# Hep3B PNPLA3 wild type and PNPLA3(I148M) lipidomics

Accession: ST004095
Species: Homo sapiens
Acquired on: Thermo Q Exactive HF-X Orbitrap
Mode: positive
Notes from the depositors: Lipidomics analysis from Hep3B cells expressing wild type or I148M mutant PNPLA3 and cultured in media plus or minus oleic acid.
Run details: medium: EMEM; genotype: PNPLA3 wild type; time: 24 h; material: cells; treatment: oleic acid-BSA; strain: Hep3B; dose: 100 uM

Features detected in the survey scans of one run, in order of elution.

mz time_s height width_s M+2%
947.839 1163 6.2e5 10 -
223.685 1163 6.1e5 5 -
601.472 1163 6.1e5 12 -
667.662 1163 5.6e5 32 -
674.618 1163 5.5e5 12 -
214.462 1164 2.0e6 9 -
1747.473 1164 1.5e6 7 88
719.649 1164 1.5e6 54 -
1721.457 1164 1.4e6 7 89
571.471 1164 1.3e6 6 -
1696.448 1164 1.1e6 7 68
507.440 1164 1.1e6 7 -
889.667 1164 1.1e6 6 -
1442.011 1164 9.3e5 8 -
1646.428 1164 8.5e5 15 -
902.628 1164 7.3e5 5 -
819.772 1164 7.2e5 9 -
1771.476 1164 6.5e5 6 -
1500.063 1164 6.3e5 13 -
754.692 1165 7.5e6 5 16
665.598 1165 4.5e6 121 -
1459.035 1165 4.0e6 10 45
873.693 1165 3.5e6 5 -
811.677 1165 3.0e6 15 -
684.611 1165 2.4e6 123 -
535.472 1165 1.8e6 9 -
649.518 1165 1.7e6 6 -
912.768 1165 1.5e6 6 -
561.487 1165 1.4e6 11 -
1772.478 1165 1.2e6 4 90
1727.417 1165 1.0e6 6 -
339.289 1165 8.6e5 7 -
818.676 1165 8.4e5 7 -
230.195 1165 7.8e5 6 -
204.098 1165 7.4e5 12 -
302.789 1165 6.8e5 26 -
230.445 1165 6.7e5 5 -
313.273 1165 6.1e5 17 -
1829.467 1165 5.9e5 4 -
509.455 1165 5.8e5 6 -
687.630 1166 2.7e6 95 -
962.815 1166 2.2e6 5 -
928.992 1166 2.1e6 4 -
621.488 1166 2.1e6 4 -
912.655 1166 2.1e6 5 -
1823.507 1166 1.9e6 4 -
778.764 1166 1.8e6 4 -
913.647 1166 1.5e6 5 -
921.860 1166 1.4e6 4 -
904.746 1166 1.4e6 4 -
930.010 1166 1.4e6 4 -
804.779 1166 1.3e6 5 -
419.315 1166 1.1e6 134 -
234.097 1166 8.6e5 129 -
290.269 1166 8.2e5 22 -
230.439 1166 7.3e5 5 -
1266.133 1166 6.6e5 12 -
760.675 1166 6.1e5 10 -
976.793 1167 5.6e6 6 -
1797.493 1167 1.5e6 5 101
623.501 1167 9.7e5 6 -
230.188 1167 9.5e5 6 -
1032.893 1167 8.2e5 4 -
1005.857 1167 7.2e5 13 -
726.691 1167 6.8e5 21 -
743.677 1167 5.5e5 9 -
682.653 1168 6.8e6 235 -
1485.051 1168 1.2e6 10 -
275.277 1168 6.5e5 8 -
932.768 1168 6.0e5 7 -
424.363 1168 5.9e5 69 -
798.667 1168 5.5e5 4 -
797.742 1169 2.1e6 5 -
958.786 1169 1.1e6 5 -
913.725 1169 1.1e6 10 -
708.609 1169 6.8e5 16 -
951.741 1170 7.0e6 6 22
967.714 1170 2.6e6 6 51
1002.808 1170 1.8e6 5 -
1023.821 1170 1.4e6 5 -
887.709 1170 1.2e6 5 -
1548.385 1170 1.1e6 5 -
916.795 1170 8.1e5 7 -
504.040 1170 7.2e5 85 -
996.800 1170 4.2e6 5 -
1395.006 1170 3.5e6 9 28
1565.412 1170 2.6e6 5 56
369.351 1170 2.1e6 9 -
969.836 1170 1.9e6 20 -
724.605 1170 1.6e6 18 -
853.667 1170 1.1e6 9 -
931.916 1170 9.1e5 4 -
533.456 1170 7.8e5 11 -
1425.974 1170 7.6e5 7 -
837.694 1171 3.8e6 8 20
863.709 1171 2.1e6 7 -
888.764 1171 2.1e6 9 -
951.884 1171 1.8e6 5 -
516.514 1171 1.4e6 5 -
882.807 1171 1.1e6 10 -
1028.916 1171 9.6e5 14 -
682.616 1171 6.7e5 5 -
977.755 1172 2.6e6 5 -
968.915 1172 2.2e6 5 37
862.748 1172 1.6e6 9 -
827.652 1172 1.1e6 5 -
993.729 1172 9.2e5 5 -
914.777 1172 7.3e5 5 -
1430.009 1173 4.9e6 10 43
970.785 1173 3.4e6 5 -
1451.988 1173 2.3e6 9 -
1403.996 1173 1.8e6 9 36
383.330 1173 1.8e6 4 -
282.279 1173 1.0e6 129 -
864.759 1173 8.1e5 6 -
970.839 1174 1.3e6 16 -
1250.138 1174 1.1e6 4 -
955.757 1174 1.0e6 4 -
452.394 1174 8.0e5 303 -
883.812 1174 6.8e5 8 -
246.242 1174 6.8e5 7 -
891.683 1175 6.0e6 6 26
912.801 1175 1.5e6 5 -
1267.156 1175 1.3e6 4 -
854.731 1175 1.1e6 7 -
394.352 1175 8.1e5 34 -
1025.831 1175 7.4e5 7 -
1001.904 1175 6.5e5 42 -
926.782 1176 6.4e6 5 -
1723.475 1176 3.1e6 4 -
571.472 1176 2.5e6 5 -
1698.463 1176 1.9e6 4 -
1478.008 1176 1.7e6 6 51
878.314 1176 1.6e6 5 -
863.291 1176 1.6e6 5 -
879.330 1176 1.1e6 5 -
864.282 1176 1.0e6 5 -
217.690 1176 6.6e5 5 -
917.698 1177 5.8e6 7 27
1749.489 1177 4.0e6 4 -
1775.505 1177 2.8e6 4 90
888.972 1177 2.0e6 4 -
904.672 1177 1.9e6 5 -
938.817 1177 1.8e6 4 -
889.960 1177 1.6e6 5 -
1754.448 1177 1.2e6 4 -
1697.458 1177 1.0e6 4 -
1456.025 1178 3.6e6 9 -
597.487 1178 2.6e6 5 -
625.518 1178 2.2e6 9 -
658.595 1178 1.9e6 48 -
905.687 1178 1.4e6 4 -
651.534 1178 1.3e6 9 -
927.740 1178 6.6e6 5 31
699.603 1178 3.6e6 79 -
943.714 1178 2.7e6 14 -
1647.445 1178 2.7e6 4 -
1802.524 1178 2.3e6 4 -
879.742 1178 1.9e6 6 -
978.813 1178 1.9e6 7 -
605.541 1178 1.7e6 7 -
1730.441 1178 1.6e6 5 -
584.473 1178 1.5e6 47 -
931.029 1178 8.6e5 3 -
1699.474 1179 7.7e6 5 -
1673.458 1179 5.1e6 6 -
1705.432 1179 1.4e6 3 -
876.763 1180 7.5e6 8 26
841.667 1180 5.5e6 8 33
1628.398 1180 4.5e6 10 -
683.608 1180 4.4e6 131 -
665.655 1180 4.1e6 266 -
813.907 1180 3.4e6 10 -
827.655 1180 3.0e6 9 -
681.595 1180 1.2e6 11 -
520.508 1181 3.7e6 4 -
851.754 1181 3.5e6 6 -
788.213 1181 2.4e6 4 -
801.312 1181 2.2e6 5 -
205.181 1181 1.8e6 13 -
205.432 1181 1.4e6 7 -
703.655 1181 1.2e6 22 -
214.466 1182 4.6e6 11 -
1576.368 1182 2.3e6 4 82
863.788 1182 2.0e6 8 -
205.186 1182 1.8e6 13 -
821.625 1182 1.7e6 7 -
968.883 1182 1.7e6 31 -
205.436 1182 1.5e6 7 -
1545.396 1183 6.3e6 5 63
1602.380 1183 4.4e6 7 76
815.651 1183 3.6e6 7 -
827.699 1183 3.1e6 8 -
773.662 1183 2.7e6 5 -
814.899 1183 1.9e6 5 -
820.881 1183 1.9e6 5 -
796.773 1183 1.8e6 5 -
551.497 1184 5.4e6 7 -
214.463 1184 3.7e6 10 -
829.729 1184 2.7e6 7 -
839.596 1184 2.5e6 9 -
854.003 1184 2.2e6 14 -
313.321 1184 2.0e6 173 -
211.936 1184 1.2e6 9 -
951.806 1185 7.3e6 7 -
1654.413 1185 3.5e6 11 81
847.681 1185 2.9e6 9 -
211.690 1185 1.8e6 12 -
211.684 1185 1.5e6 13 -
902.779 1185 6.0e6 13 28
888.797 1185 2.5e6 10 -
1828.540 1185 1.5e6 6 -
869.688 1185 1.3e6 12 -
927.741 1186 5.8e6 5 -
867.683 1186 5.8e6 13 -
846.828 1186 4.8e6 12 -
623.503 1186 3.2e6 6 -
978.811 1186 2.7e6 4 -
846.303 1186 1.7e6 6 -
1777.521 1187 5.0e6 5 82
1682.436 1187 2.3e6 11 -
1732.457 1187 1.7e6 8 -
880.742 1187 1.6e6 7 -
384.325 1187 1.2e6 8 -
901.725 1188 6.2e6 5 -
917.698 1188 2.6e6 5 -
1757.465 1188 2.1e6 5 -
1250.136 1189 3.7e6 5 -
702.650 1189 2.6e6 25 -
597.487 1189 1.9e6 5 -
889.804 1189 1.5e6 10 -
759.671 1189 1.2e6 6 -
218.189 1189 1.2e6 8 -
1680.429 1190 3.1e6 11 -
868.686 1190 2.7e6 16 -
1267.161 1190 2.7e6 5 -
1706.447 1190 2.2e6 7 -
339.289 1190 1.7e6 7 -
1637.460 1191 2.0e6 5 -
218.194 1191 1.0e6 8 -
724.604 1192 1.4e6 7 -
658.509 1192 1.3e6 5 -
893.699 1193 5.3e6 9 32
928.794 1193 5.3e6 8 33
551.503 1193 4.1e6 5 -
880.351 1193 2.0e6 8 -
865.285 1193 2.0e6 5 -
729.656 1193 1.9e6 7 -
881.366 1193 1.0e6 4 -
984.876 1194 6.8e6 169 -
1471.035 1194 1.6e6 4 -
906.706 1194 1.6e6 4 -
627.534 1194 1.5e6 5 -
946.842 1194 1.4e6 5 -
986.817 1194 1.4e6 4 -
838.784 1194 1.2e6 5 -
512.415 1194 1.0e6 4 -
1754.524 1194 4.7e6 7 -
919.713 1194 4.2e6 5 -
888.761 1194 3.6e6 4 -
955.814 1194 2.6e6 5 -
855.743 1194 2.4e6 15 -
1730.515 1194 2.0e6 7 -
683.656 1194 1.9e6 114 -
1756.534 1194 1.5e6 5 -
1423.036 1195 6.2e6 13 40
1477.074 1195 6.0e6 14 -
882.763 1195 1.3e6 7 -
599.503 1196 7.1e6 6 -
969.730 1196 6.7e6 5 -
1458.042 1196 2.1e6 13 49
855.684 1196 1.8e6 10 -
237.202 1196 1.7e6 5 -
600.468 1196 1.3e6 14 -
1879.570 1197 5.7e6 4 96
1004.826 1197 4.6e6 5 -
985.880 1197 3.1e6 74 -
957.401 1197 2.6e6 5 -
590.522 1197 2.5e6 6 -
663.453 1197 2.4e6 11 -
237.196 1197 2.1e6 5 -
940.317 1197 2.1e6 4 -
838.769 1197 2.0e6 6 -
989.831 1197 1.9e6 10 -
856.746 1197 1.8e6 12 -
1452.064 1197 1.7e6 12 -
237.447 1197 1.4e6 4 -
702.536 1197 1.3e6 13 -
649.518 1198 7.1e6 5 -
1739.507 1198 6.4e6 6 110
589.518 1198 4.1e6 8 -
1791.535 1198 3.7e6 5 87
1663.475 1198 3.4e6 8 -
718.646 1198 2.9e6 146 -
963.819 1198 2.5e6 14 -
230.692 1198 1.4e6 3 -
1499.068 1198 1.4e6 15 -
535.472 1199 7.7e6 7 -
1714.495 1199 5.8e6 3 108
1652.476 1199 5.4e6 6 -
978.814 1199 4.3e6 5 -
1689.490 1199 4.3e6 9 70
1827.536 1199 4.0e6 3 -
1777.521 1199 4.0e6 6 -
1678.493 1199 3.5e6 6 -
509.456 1199 3.2e6 5 -
905.756 1199 3.2e6 5 -
1713.492 1199 3.2e6 5 -
1625.458 1199 2.8e6 5 83
230.698 1199 1.4e6 3 -
561.487 1200 7.6e6 6 -
943.714 1200 4.7e6 5 -
813.693 1200 4.4e6 7 -
551.503 1200 4.2e6 7 -
916.794 1200 4.0e6 7 -
214.468 1200 3.0e6 6 -
537.487 1200 2.8e6 5 -
623.503 1200 2.8e6 5 -
963.905 1200 2.0e6 94 -
624.506 1200 1.9e6 4 -
835.805 1200 1.5e6 4 -
218.211 1200 9.5e5 6 -
839.709 1201 6.1e6 9 -
1664.479 1201 4.3e6 8 -
890.779 1201 3.0e6 13 -
901.726 1201 2.4e6 5 -
704.628 1201 2.1e6 14 -
719.648 1201 1.3e6 20 -
496.420 1201 9.6e5 8 -
1471.034 1201 9.1e5 7 -
1701.486 1202 1.7e6 4 -
746.658 1203 2.6e6 15 -
867.683 1203 1.6e6 4 -
552.506 1203 1.5e6 5 -
1433.026 1203 1.5e6 5 -
419.315 1203 1.3e6 15 -
1718.518 1203 1.2e6 4 -
1500.069 1203 1.2e6 5 101
865.725 1203 5.9e6 9 -
891.740 1203 4.3e6 5 -
962.815 1203 3.5e6 14 -
587.502 1203 2.4e6 4 -
1743.527 1203 2.1e6 14 -
547.472 1203 2.0e6 5 -
917.798 1203 1.7e6 13 -
760.583 1203 1.5e6 20 -
915.811 1203 1.3e6 4 -
724.604 1204 1.5e6 5 -
438.378 1204 1.5e6 5 -
964.909 1204 1.0e6 6 -
759.672 1204 7.8e5 5 -
1006.841 1205 3.1e6 6 -
1769.542 1205 1.9e6 12 -
658.509 1205 1.5e6 9 -
945.730 1206 8.1e6 6 -
933.070 1206 3.8e6 5 -
916.635 1206 3.8e6 6 -
679.566 1206 1.9e6 5 -
701.653 1206 9.6e5 6 -
717.613 1206 9.3e5 5 -
907.774 1207 5.6e6 7 -
966.844 1207 3.5e6 5 -
1836.533 1207 3.0e6 4 84
965.830 1207 2.8e6 5 -
231.203 1207 2.6e6 5 -
1794.555 1207 2.4e6 9 -
526.431 1207 1.7e6 22 -
231.447 1207 1.6e6 5 -
1863.548 1207 1.4e6 5 -
908.778 1208 5.3e6 5 -
231.196 1208 2.5e6 5 -
1810.504 1208 1.8e6 3 -
700.606 1208 1.6e6 71 -
924.279 1208 1.6e6 5 -
237.700 1208 1.2e6 5 -
651.534 1209 4.9e6 6 -
1884.605 1209 4.1e6 3 -
917.624 1209 2.7e6 5 -
959.445 1209 2.3e6 5 -
940.827 1209 1.6e6 7 -
224.692 1209 1.6e6 5 -
907.723 1209 1.4e6 7 -
237.706 1209 1.1e6 5 -
881.755 1210 6.0e6 6 -
933.788 1210 2.5e6 5 -
1703.505 1212 3.8e6 4 -
904.796 1212 3.9e6 5 -
1711.479 1213 3.9e6 12 -
1680.375 1213 3.1e6 6 -
218.949 1213 2.4e6 12 -
212.439 1213 2.3e6 8 -
214.467 1214 8.0e6 9 -
841.586 1214 7.5e6 8 -
856.046 1214 7.0e6 8 -
1634.519 1214 6.4e6 4 -
842.579 1214 4.8e6 7 -
218.692 1214 3.4e6 11 -
218.698 1214 3.4e6 12 -
302.792 1214 3.1e6 12 -
218.943 1214 3.0e6 10 -
